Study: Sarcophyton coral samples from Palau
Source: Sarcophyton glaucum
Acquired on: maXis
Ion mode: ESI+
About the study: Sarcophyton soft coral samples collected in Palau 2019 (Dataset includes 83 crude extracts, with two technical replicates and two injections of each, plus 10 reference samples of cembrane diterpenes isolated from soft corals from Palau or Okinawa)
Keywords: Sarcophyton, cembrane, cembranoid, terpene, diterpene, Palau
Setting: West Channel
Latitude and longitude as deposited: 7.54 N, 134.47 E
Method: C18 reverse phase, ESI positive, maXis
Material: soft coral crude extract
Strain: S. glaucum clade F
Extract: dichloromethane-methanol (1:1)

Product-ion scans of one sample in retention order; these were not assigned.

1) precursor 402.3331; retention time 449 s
338.332,100 339.335,18 108.018,14 340.338,3 336.320,2

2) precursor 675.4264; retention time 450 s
179.085,100 625.389,64 675.419,57 673.413,57 643.397,49 355.179,47 357.198,45 356.186,39 626.396,38 339.182,35

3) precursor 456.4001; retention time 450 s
456.400,100 84.995,84 144.076,15 397.324,14 398.325,5 145.079,3 95.054,3 295.290,2 85.998,2

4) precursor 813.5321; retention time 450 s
813.532,100 527.296,91 528.299,30 529.303,7 467.272,6 184.052,6 753.507,4 811.512,4 810.491,3 499.357,2

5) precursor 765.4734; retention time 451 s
765.472,100 449.262,45 450.266,14 184.052,11 339.183,8 451.268,3 340.189,2 429.371,2 763.457,2 301.204,1

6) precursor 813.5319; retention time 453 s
813.530,100 527.296,85 528.299,30 811.511,10 529.305,6 184.053,6 810.496,4 753.512,4 467.276,3 499.357,3

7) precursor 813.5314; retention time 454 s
813.532,100 527.295,67 528.300,23 811.516,5 529.300,4 184.052,4 753.511,3 467.273,3 810.489,2

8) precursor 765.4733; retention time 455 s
765.473,100 449.261,54 184.053,40 450.266,12 709.517,10 483.268,7 339.185,7 763.462,6 411.210,5 710.520,3

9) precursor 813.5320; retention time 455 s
813.532,100 527.296,63 528.300,22 467.273,5 529.303,4 184.052,4 811.515,3 753.512,2

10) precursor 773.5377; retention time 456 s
184.053,100 135.090,20 486.291,18 677.496,13 771.519,9 159.094,8 121.074,8 201.144,8 133.075,8 107.055,8

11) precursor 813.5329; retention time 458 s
813.532,100 527.296,59 528.301,23 811.516,10 184.052,9 467.272,6 529.303,5 753.504,3 810.500,2 759.532,2

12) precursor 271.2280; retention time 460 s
107.056,100 121.073,84 119.058,79 147.092,71 149.108,68 145.077,60 105.040,54 133.075,53 215.162,53 159.092,51

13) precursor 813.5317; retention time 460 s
813.532,100 527.296,55 528.299,19 529.303,3 467.272,3 811.513,1 753.510,1

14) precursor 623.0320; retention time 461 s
623.032,100 540.004,81 477.985,30 558.014,28 475.989,19 393.964,17 455.983,12 413.970,11 415.967,9 331.942,9

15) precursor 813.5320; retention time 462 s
813.532,100 527.296,58 528.299,19 467.273,5 529.302,4 468.277,1

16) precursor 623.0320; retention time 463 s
623.032,100 540.004,78 477.985,26 558.016,26 393.964,17 475.991,16 455.983,14 413.970,11 415.967,11 331.944,9

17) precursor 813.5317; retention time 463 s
813.531,100 527.296,88 528.300,32 529.303,6 467.271,6 509.285,4 811.517,3 184.053,2 753.511,2 795.521,2

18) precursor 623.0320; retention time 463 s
623.032,100 540.004,84 477.985,30 558.015,24 393.962,16 455.982,15 475.989,13 413.969,11 415.966,10 541.008,9

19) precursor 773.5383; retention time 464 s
184.052,100 135.090,14 389.243,11 473.301,11 677.493,10 147.092,8 161.109,7 133.075,7 107.055,7 217.177,7

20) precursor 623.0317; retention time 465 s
623.032,100 540.004,91 477.985,35 558.015,30 475.989,21 393.963,21 455.982,20 413.971,13 415.967,12 331.943,10

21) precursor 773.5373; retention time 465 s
184.052,100 135.090,12 473.301,11 217.175,11 389.239,10 121.072,9 677.498,9 107.055,7 185.054,7 755.530,7

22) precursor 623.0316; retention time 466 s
623.032,100 540.004,89 477.986,35 558.015,31 393.963,22 475.991,21 455.982,17 413.972,14 415.967,11 351.951,8

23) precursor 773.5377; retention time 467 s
184.052,100 473.300,13 135.090,12 389.239,11 677.494,11 217.176,10 695.508,9 678.502,8 121.073,7 185.055,7

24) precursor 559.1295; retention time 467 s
559.129,100 556.352,5 357.054,3 227.022,2 225.043,2 557.371,2 286.990,2 299.049,2 358.061,2 339.176,2

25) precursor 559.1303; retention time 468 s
559.130,100 556.352,17 557.361,10 357.056,4 224.050,4 225.040,3 233.104,3 300.047,3 339.187,3 128.924,3

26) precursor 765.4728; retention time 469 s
184.052,100 765.474,55 339.184,31 449.264,29 451.274,24 450.264,13 709.518,6 452.284,6 763.465,6 185.055,5

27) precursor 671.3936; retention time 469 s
671.393,100 339.183,40 355.179,20 340.188,9 356.184,8 669.377,3 669.408,3 357.194,3 341.196,2 353.162,2

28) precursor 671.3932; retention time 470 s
671.394,100 339.183,42 355.179,25 340.187,9 356.184,8 627.404,2 669.407,2 357.192,2 299.150,1 653.381,1

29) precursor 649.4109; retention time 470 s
203.087,100 333.196,76 373.230,60 301.167,27 374.233,17 204.091,17 165.068,17 522.521,16 334.199,15 163.052,12

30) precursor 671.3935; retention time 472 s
671.393,100 339.181,52 355.179,32 669.413,26 353.200,24 340.186,11 341.196,8 357.194,7 528.512,7 369.158,7

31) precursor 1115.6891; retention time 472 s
1113.670,100 1115.679,39 797.463,25 1001.628,12 798.461,12 315.182,11 473.228,9 745.415,8 1020.660,8 175.123,7

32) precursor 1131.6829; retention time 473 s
1131.683,100 815.470,43 816.476,24 817.483,9 1129.675,7 1129.723,6 217.175,4 487.243,3 468.301,3 813.519,3

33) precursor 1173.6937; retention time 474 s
1173.696,100 1171.672,11 857.485,9 729.431,6 768.503,3 184.049,3 245.210,3 357.189,3 818.602,3 671.401,2

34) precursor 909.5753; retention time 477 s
909.575,100 906.528,58 905.524,30 459.302,23 851.560,20 907.533,17 390.022,15 184.053,12 104.078,10 852.558,9

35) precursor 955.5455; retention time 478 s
955.546,100 679.329,11 680.334,4 355.178,3 639.402,3 541.371,2 542.378,2 390.026,2 681.334,1 339.184,1

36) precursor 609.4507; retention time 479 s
541.370,100 609.445,30 542.376,29 333.234,25 355.177,19 259.190,16 133.074,16 109.071,16 607.401,14 173.111,13

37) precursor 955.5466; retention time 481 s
955.547,100 541.371,21 653.312,10 542.372,6 641.422,6 440.312,5 625.423,4 355.182,4 705.355,3 639.403,3

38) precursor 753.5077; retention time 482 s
753.510,100 467.272,87 751.490,68 465.258,57 339.183,40 468.278,37 361.264,29 466.259,21 340.189,12 750.479,11

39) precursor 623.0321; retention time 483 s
623.031,100 540.004,81 339.183,48 477.984,36 558.016,28 475.990,16 393.965,16 455.981,14 541.006,10 415.967,10

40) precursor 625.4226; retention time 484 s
622.029,100 623.033,25 339.183,17 625.423,14 540.004,12 623.407,7 477.986,5 338.175,5 558.015,5 340.186,4

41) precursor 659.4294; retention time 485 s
657.416,100 659.432,100 355.180,70 341.201,48 356.182,35 656.396,30 339.183,29 278.268,27 641.414,26 371.176,26

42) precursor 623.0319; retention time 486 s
623.032,100 540.004,91 339.183,44 477.986,35 558.015,28 475.990,21 393.964,21 455.984,18 413.971,13 415.966,11

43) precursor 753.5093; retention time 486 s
753.509,100 467.273,87 468.277,42 465.259,16 361.265,15 751.493,14 319.215,13 469.282,11 339.182,6 184.050,5

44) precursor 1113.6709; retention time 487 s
1113.671,100 1111.661,18 761.410,10 797.460,9 541.362,5 798.465,4 487.244,4 542.358,3 763.420,3 762.412,3

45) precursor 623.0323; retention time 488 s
623.031,100 540.004,89 339.183,40 477.985,34 558.015,28 393.962,20 475.989,17 455.984,17 415.966,14 413.970,10

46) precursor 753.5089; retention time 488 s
467.273,100 753.509,91 468.277,37 751.491,14 319.214,12 361.266,8 465.258,8 750.478,7 469.282,6 362.268,3

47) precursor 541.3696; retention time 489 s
541.373,100 538.357,9 283.250,8 90.945,8 311.285,7 539.419,7 104.076,7 184.866,7 237.162,7 135.051,6

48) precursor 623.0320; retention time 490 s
623.032,100 540.004,75 477.985,30 558.016,24 475.990,18 393.963,16 339.182,13 455.982,13 415.966,11 541.009,10

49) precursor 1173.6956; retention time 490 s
1173.694,100 857.488,5 858.491,4 859.494,1 1171.679,1 653.421,1 625.425,1 815.467,1 1019.642,1 367.176,1

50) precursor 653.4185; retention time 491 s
367.179,100 653.418,26 368.182,25 369.185,3 309.208,2

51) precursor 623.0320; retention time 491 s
623.033,100 540.004,90 477.984,37 558.015,27 475.990,21 393.963,18 455.983,15 339.184,15 413.971,10 415.967,9

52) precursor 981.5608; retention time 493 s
981.561,100 679.331,8 705.350,4 680.334,4 706.356,2 819.508,1 517.280,1 625.425,1 978.589,1 707.351,1

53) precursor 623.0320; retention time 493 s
623.032,100 540.004,82 477.986,32 558.014,24 339.183,21 455.982,17 393.963,15 475.988,14 413.970,11 415.964,10

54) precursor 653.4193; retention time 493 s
367.179,100 653.417,41 368.184,18 339.185,17 353.162,9 84.996,7 532.467,6 340.189,6 355.179,6 323.192,5

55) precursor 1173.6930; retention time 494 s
1173.695,100 857.490,28 858.489,16 859.499,5 860.504,1 1171.690,1 626.422,1 162.884,1 215.164,1 175.130,1

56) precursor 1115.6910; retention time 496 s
487.244,100 259.154,33 488.246,31 505.250,23 269.213,22 417.199,22 297.174,19 1115.684,18 761.482,17 1019.654,15

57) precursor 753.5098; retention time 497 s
467.272,100 753.509,38 468.276,28 751.493,23 465.255,10 361.265,9 469.283,6 184.051,5 339.180,5 466.259,5

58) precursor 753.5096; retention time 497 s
467.272,100 468.276,41 753.508,37 751.493,17 465.257,14 361.263,12 469.279,7 485.287,6 184.055,6 319.213,4

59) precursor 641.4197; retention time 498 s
355.179,100 641.419,53 356.182,21 500.480,9 339.184,7 518.490,7 262.238,6 520.503,6 502.493,5 357.189,4

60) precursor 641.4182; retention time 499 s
355.179,100 641.418,68 356.182,21 500.480,15 518.493,12 520.503,9 639.408,8 502.501,7 339.184,6 262.239,6
